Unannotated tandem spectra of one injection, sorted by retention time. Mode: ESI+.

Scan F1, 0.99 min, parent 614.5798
MINOR (up to 8%): [562.426]
INTERMEDIATE (8 to 33%): [556.530; 548.525; 518.178; 482.010; 448.193; 442.493; 316.848; 250.907; 195.052; 191.056]
DOMINANT (over 33%): [547.555; 465.505; 403.943; 373.314; 217.105; 154.078]

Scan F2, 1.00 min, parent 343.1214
INTERMEDIATE (8 to 33%): [341.245; 327.202; 323.085; 308.140; 275.018; 252.096; 229.031; 207.116; 173.044; 171.037; 154.075; 147.036; 133.016; 110.069]
DOMINANT (over 33%): [343.123; 307.143; 227.042; 191.058]

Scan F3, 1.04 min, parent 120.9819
INTERMEDIATE (8 to 33%): [117.022; 102.991; 97.011; 85.961]
DOMINANT (over 33%): [120.984; 102.972; 84.959]

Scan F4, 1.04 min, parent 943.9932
MINOR (up to 8%): [872.902; 696.678; 658.773; 358.297; 272.000; 253.910]
INTERMEDIATE (8 to 33%): [783.335; 542.953]
DOMINANT (over 33%): [943.993]

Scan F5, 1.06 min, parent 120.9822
INTERMEDIATE (8 to 33%): [120.982; 93.071]
DOMINANT (over 33%): [102.970; 84.959]

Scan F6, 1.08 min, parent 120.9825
INTERMEDIATE (8 to 33%): [97.030; 85.965]
DOMINANT (over 33%): [120.981; 102.971; 84.960]

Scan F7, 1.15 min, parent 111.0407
MINOR (up to 8%): [103.869]
DOMINANT (over 33%): [111.043; 109.040; 99.011; 97.029; 88.025]

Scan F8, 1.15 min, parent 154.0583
INTERMEDIATE (8 to 33%): [136.104; 135.947; 133.981; 131.978; 118.099]
DOMINANT (over 33%): [154.059]

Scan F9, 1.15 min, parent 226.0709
INTERMEDIATE (8 to 33%): [209.942; 209.156; 208.104; 206.982; 197.075; 191.180; 141.036; 139.034; 100.993; 99.081]
DOMINANT (over 33%): [226.069]

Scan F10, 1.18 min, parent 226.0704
INTERMEDIATE (8 to 33%): [210.194; 163.096]
DOMINANT (over 33%): [202.966; 201.978; 194.210; 184.970; 170.963; 147.108; 119.053]

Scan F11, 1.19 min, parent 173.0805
MINOR (up to 8%): [148.974]
INTERMEDIATE (8 to 33%): [157.086; 155.991; 154.960; 154.056; 132.027; 130.039]
DOMINANT (over 33%): [173.082]

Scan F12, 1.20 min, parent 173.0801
INTERMEDIATE (8 to 33%): [156.966]
DOMINANT (over 33%): [163.960; 155.011; 154.962; 154.056; 144.958; 132.039]

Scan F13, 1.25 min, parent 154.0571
MINOR (up to 8%): [134.061; 110.025]
INTERMEDIATE (8 to 33%): [145.019; 141.045; 138.060; 112.994; 93.032]
DOMINANT (over 33%): [154.057; 125.003]

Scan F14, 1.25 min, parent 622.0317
MINOR (up to 8%): [584.774; 554.277; 534.796; 482.987; 476.024; 450.796; 415.960; 413.975; 391.970; 377.459; 351.961; 331.034]
INTERMEDIATE (8 to 33%): [542.867; 540.007; 477.985; 312.951; 283.945]
DOMINANT (over 33%): [622.026]

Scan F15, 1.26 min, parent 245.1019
INTERMEDIATE (8 to 33%): [229.058; 222.925; 198.966; 118.083]
DOMINANT (over 33%): [245.098]

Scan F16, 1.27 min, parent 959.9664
MINOR (up to 8%): [948.501; 619.951]
INTERMEDIATE (8 to 33%): [958.004; 894.669; 819.694; 817.012; 763.239; 701.398; 662.033; 408.907; 391.799]
DOMINANT (over 33%): [959.968]

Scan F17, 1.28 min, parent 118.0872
INTERMEDIATE (8 to 33%): [118.035]
DOMINANT (over 33%): [118.087]

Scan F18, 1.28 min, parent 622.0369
MINOR (up to 8%): [594.784; 561.095; 559.966; 549.940; 540.004; 476.523; 448.864; 332.889; 327.950; 212.923; 204.972]
INTERMEDIATE (8 to 33%): [534.271; 482.032; 474.892; 462.831; 327.045; 227.928]
DOMINANT (over 33%): [622.030]

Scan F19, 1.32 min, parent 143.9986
INTERMEDIATE (8 to 33%): [112.017]
DOMINANT (over 33%): [143.998; 127.075; 126.096; 125.989; 121.965; 97.062; 97.029; 84.958]

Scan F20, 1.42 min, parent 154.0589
INTERMEDIATE (8 to 33%): [136.080; 132.041; 127.109; 119.036; 119.001; 100.992]
DOMINANT (over 33%): [154.056]

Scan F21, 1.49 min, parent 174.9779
MINOR (up to 8%): [104.014]
INTERMEDIATE (8 to 33%): [158.001; 156.045; 138.962; 133.923; 125.004; 114.092]
DOMINANT (over 33%): [156.975; 154.055]

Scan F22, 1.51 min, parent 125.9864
DOMINANT (over 33%): [114.044; 108.991; 107.978; 99.001]

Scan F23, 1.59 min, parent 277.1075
MINOR (up to 8%): [251.088]
INTERMEDIATE (8 to 33%): [275.081; 266.951; 258.262; 252.953; 251.020; 247.083; 235.955; 212.919; 121.096]
DOMINANT (over 33%): [275.110; 248.939; 194.910]

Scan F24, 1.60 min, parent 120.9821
MINOR (up to 8%): [103.653]
INTERMEDIATE (8 to 33%): [108.539; 85.175]
DOMINANT (over 33%): [120.981; 102.967; 84.960]

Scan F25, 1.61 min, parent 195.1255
MINOR (up to 8%): [189.000]
INTERMEDIATE (8 to 33%): [179.095; 176.013; 172.972; 167.003; 140.959; 136.071]
DOMINANT (over 33%): [195.122; 176.985; 159.974; 89.061]

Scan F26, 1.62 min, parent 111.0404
DOMINANT (over 33%): [109.032; 102.032; 99.016; 97.027; 92.984; 87.003; 74.977]

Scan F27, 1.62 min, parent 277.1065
MINOR (up to 8%): [269.911]
INTERMEDIATE (8 to 33%): [275.206; 275.060; 261.027; 258.930; 252.963; 251.102; 251.075; 248.936; 234.956; 202.093; 189.058]
DOMINANT (over 33%): [277.111]

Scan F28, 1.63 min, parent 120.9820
MINOR (up to 8%): [85.093]
INTERMEDIATE (8 to 33%): [102.978; 88.021]
DOMINANT (over 33%): [84.959]

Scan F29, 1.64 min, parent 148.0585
MINOR (up to 8%): [139.951; 139.106]
INTERMEDIATE (8 to 33%): [140.058; 139.902; 139.134; 130.009; 120.026; 114.041; 102.970; 92.947]
DOMINANT (over 33%): [148.055; 139.052]

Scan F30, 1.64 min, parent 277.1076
MINOR (up to 8%): [233.071; 221.116]
INTERMEDIATE (8 to 33%): [257.974; 257.068; 248.947; 230.930; 207.054; 203.099; 194.908; 186.064; 160.053; 139.055]
DOMINANT (over 33%): [277.104]

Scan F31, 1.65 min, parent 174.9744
INTERMEDIATE (8 to 33%): [158.095; 158.005; 156.960; 154.056; 146.023; 138.972; 130.040; 125.008; 123.007; 120.956; 116.977; 106.980]
DOMINANT (over 33%): [174.972]

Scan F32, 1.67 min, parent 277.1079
INTERMEDIATE (8 to 33%): [261.069; 259.107; 257.144; 230.932; 214.071; 212.920; 178.049]
DOMINANT (over 33%): [275.114; 258.928; 258.237; 257.900; 237.063; 234.947; 183.032; 107.070]

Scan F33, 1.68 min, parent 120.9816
INTERMEDIATE (8 to 33%): [120.981; 85.000]
DOMINANT (over 33%): [102.970; 84.960]

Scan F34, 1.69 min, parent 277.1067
MINOR (up to 8%): [266.951; 258.970; 253.958; 252.953; 234.952; 230.924]
INTERMEDIATE (8 to 33%): [257.961; 251.084; 207.058; 165.067; 114.057]
DOMINANT (over 33%): [277.106]

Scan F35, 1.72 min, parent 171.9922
INTERMEDIATE (8 to 33%): [134.961]
DOMINANT (over 33%): [163.960; 160.075; 154.972; 150.017; 134.977; 88.950]

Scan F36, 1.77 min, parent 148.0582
MINOR (up to 8%): [119.032; 117.036]
INTERMEDIATE (8 to 33%): [148.056; 122.018; 107.004]
DOMINANT (over 33%): [139.053; 126.042]

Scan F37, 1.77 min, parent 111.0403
MINOR (up to 8%): [88.052]
DOMINANT (over 33%): [97.027; 88.025; 79.018]

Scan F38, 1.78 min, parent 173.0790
MINOR (up to 8%): [132.044]
INTERMEDIATE (8 to 33%): [150.019]
DOMINANT (over 33%): [173.082; 156.974; 154.055; 137.059; 131.067; 102.054]

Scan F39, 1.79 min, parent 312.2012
MINOR (up to 8%): [212.108]
INTERMEDIATE (8 to 33%): [294.918; 294.864; 291.905; 291.133; 277.077; 251.150; 241.201; 240.157; 239.116; 237.131; 232.003; 212.176; 116.063]
DOMINANT (over 33%): [296.212; 239.148; 101.058]

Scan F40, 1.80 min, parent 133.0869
DOMINANT (over 33%): [133.085; 123.012; 111.028; 89.059; 86.096]

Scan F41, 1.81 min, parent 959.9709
MINOR (up to 8%): [794.913; 570.928]
INTERMEDIATE (8 to 33%): [958.004; 940.956; 901.999; 825.540; 809.963; 800.912; 767.917; 611.001; 471.806]
DOMINANT (over 33%): [959.965]

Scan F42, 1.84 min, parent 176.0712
MINOR (up to 8%): [132.039; 125.005; 90.941]
INTERMEDIATE (8 to 33%): [157.996; 154.056; 150.015; 141.959; 140.960; 138.960; 124.988]
DOMINANT (over 33%): [176.070]

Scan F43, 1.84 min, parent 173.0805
INTERMEDIATE (8 to 33%): [162.015; 131.928; 97.061]
DOMINANT (over 33%): [173.078]

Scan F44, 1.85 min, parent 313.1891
MINOR (up to 8%): [296.918; 265.995]
INTERMEDIATE (8 to 33%): [311.264; 294.923; 277.099; 266.993; 258.897; 252.156; 195.126; 151.076; 102.956]
DOMINANT (over 33%): [149.059; 145.087; 133.088; 101.061]

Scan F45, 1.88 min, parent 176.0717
MINOR (up to 8%): [163.036; 156.961; 138.977; 132.037; 105.040]
INTERMEDIATE (8 to 33%): [154.055; 149.023; 125.003]
DOMINANT (over 33%): [176.071]

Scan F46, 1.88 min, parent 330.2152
MINOR (up to 8%): [315.188; 309.949; 294.973; 288.934; 281.193; 211.064; 207.156; 207.118; 149.057; 129.049; 118.089; 107.061; 101.059; 90.063]
INTERMEDIATE (8 to 33%): [324.932; 314.197; 133.094]
DOMINANT (over 33%): [313.187]

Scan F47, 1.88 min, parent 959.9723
MINOR (up to 8%): [958.031; 918.068; 677.988]
INTERMEDIATE (8 to 33%): [940.979; 853.667; 826.021; 825.969; 797.932; 667.775; 651.935; 649.066; 538.838]
DOMINANT (over 33%): [959.968]

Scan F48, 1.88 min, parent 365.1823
MINOR (up to 8%): [350.904; 321.131; 257.102; 242.245; 104.110; 96.089]
INTERMEDIATE (8 to 33%): [207.047; 167.068]
DOMINANT (over 33%): [365.180]

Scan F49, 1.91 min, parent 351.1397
INTERMEDIATE (8 to 33%): [349.186; 345.151; 330.883; 317.880; 307.127; 303.939; 289.055; 278.903; 263.071; 237.065; 189.127]
DOMINANT (over 33%): [351.138; 314.855; 291.900; 269.922; 251.082; 242.160; 223.045]

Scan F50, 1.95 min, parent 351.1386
MINOR (up to 8%): [273.321]
INTERMEDIATE (8 to 33%): [342.180; 332.059; 331.211; 314.917; 314.881; 307.811; 307.107; 285.174; 281.085; 260.890; 238.070; 219.048; 205.035; 193.102; 139.039]
DOMINANT (over 33%): [351.138; 349.183]

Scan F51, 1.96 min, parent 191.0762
INTERMEDIATE (8 to 33%): [174.966; 146.027; 144.067]
DOMINANT (over 33%): [171.962; 163.030; 162.006; 160.056; 145.053; 141.052; 125.987; 107.024]

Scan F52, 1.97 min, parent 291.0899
INTERMEDIATE (8 to 33%): [273.073; 272.102; 250.941; 249.114; 248.088; 225.893; 197.062; 189.059; 147.047; 107.040]
DOMINANT (over 33%): [264.066; 249.083; 242.917; 210.061; 165.053; 161.061; 140.043; 139.039]

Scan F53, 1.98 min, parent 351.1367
DOMINANT (over 33%): [349.224; 333.306; 333.121; 333.080; 332.852; 318.060; 307.105; 306.869; 301.948; 301.073; 296.864; 278.856; 263.072; 245.064; 219.048; 199.063; 175.022; 132.101]

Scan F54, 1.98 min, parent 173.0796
INTERMEDIATE (8 to 33%): [156.983; 115.075; 90.905]
DOMINANT (over 33%): [173.077; 150.015]

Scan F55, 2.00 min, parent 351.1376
MINOR (up to 8%): [333.020; 251.088; 198.077]
INTERMEDIATE (8 to 33%): [349.195; 348.956; 332.078; 325.119; 264.088; 263.079; 261.965; 237.063; 219.044; 198.049; 180.032; 176.073; 171.030; 101.065]
DOMINANT (over 33%): [351.139]

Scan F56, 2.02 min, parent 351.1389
INTERMEDIATE (8 to 33%): [349.202; 320.063; 309.050; 307.111; 291.092; 281.101; 273.083; 270.120; 257.043; 219.047; 218.130; 210.043; 207.051; 178.130; 120.067; 115.038]
DOMINANT (over 33%): [351.137; 263.079]

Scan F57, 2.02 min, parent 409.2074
MINOR (up to 8%): [406.895; 396.957; 380.459; 365.197; 347.006; 321.030; 302.893; 284.875; 271.148; 267.102; 261.157; 260.045; 259.018; 248.121; 151.039; 101.059]
INTERMEDIATE (8 to 33%): [407.186]
DOMINANT (over 33%): [409.204]

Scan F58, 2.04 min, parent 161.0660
MINOR (up to 8%): [148.057; 145.019; 143.986; 143.068; 126.045; 119.000; 117.038; 104.035; 100.992; 84.959]
INTERMEDIATE (8 to 33%): [139.052]
DOMINANT (over 33%): [161.065]

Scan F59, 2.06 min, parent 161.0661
MINOR (up to 8%): [145.017; 139.081; 137.014; 135.054; 125.989; 125.965; 117.038; 112.955; 108.040; 104.034; 101.992; 100.992; 95.028; 84.959]
INTERMEDIATE (8 to 33%): [148.057; 139.052; 126.043]
DOMINANT (over 33%): [161.065]

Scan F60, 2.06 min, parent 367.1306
MINOR (up to 8%): [367.128; 323.127; 295.106; 189.046; 187.025]
INTERMEDIATE (8 to 33%): [322.128; 277.100; 251.078; 233.071; 207.054]
DOMINANT (over 33%): [321.123]

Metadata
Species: Homo sapiens
MS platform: maXis
Method: C18 reverse phase, ESI positive, maXis
Extract: ethanol-water 1:1
Clinical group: healthy
Material: facial skin swab
Dataset: Shiseido skin samples
Keywords: skin, beauty products
Accession: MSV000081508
